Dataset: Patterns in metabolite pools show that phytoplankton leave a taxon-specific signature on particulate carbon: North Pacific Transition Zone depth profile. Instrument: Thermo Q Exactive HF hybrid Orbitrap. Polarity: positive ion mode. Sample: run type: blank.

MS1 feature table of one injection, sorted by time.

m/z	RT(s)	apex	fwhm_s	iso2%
657.754	440	5.2e4	29	-
413.778	440	4.3e4	15	-
118.181	440	2.3e5	7	-
117.993	440	1.3e5	4	-
329.174	440	9.9e4	14	-
552.209	441	1.1e5	24	-
227.514	441	1.1e5	12	-
102.055	441	9.9e4	34	-
120.087	441	9.0e4	19	-
81.045	442	1.6e5	582	-
453.150	442	5.6e4	28	-
340.165	442	5.4e4	6	-
156.077	443	1.6e5	148	-
461.139	443	1.5e5	32	-
421.200	443	9.5e4	64	-
561.699	443	8.3e4	7	-
558.695	443	7.1e4	6	-
118.018	444	1.6e5	12	-
467.147	444	1.3e5	35	-
382.201	444	6.7e4	47	-
118.134	445	8.4e4	5	-
227.139	445	8.3e4	18	-
191.129	445	7.5e4	7	-
195.113	445	6.5e4	70	-
370.234	445	6.4e4	41	-
91.030	445	6.0e4	5	-
471.016	445	4.9e4	8	-
117.994	446	2.0e5	5	-
456.156	446	1.4e5	8	-
138.066	446	1.4e5	119	-
309.968	446	8.4e4	7	-
182.129	446	6.5e4	29	-
446.866	446	6.5e4	28	-
272.970	446	5.9e4	40	-
259.255	447	7.9e4	11	-
82.053	447	6.6e4	94	-
256.166	447	5.3e4	6	-
209.084	448	2.3e5	14	-
181.170	448	1.9e5	506	-
176.139	448	1.8e5	16	-
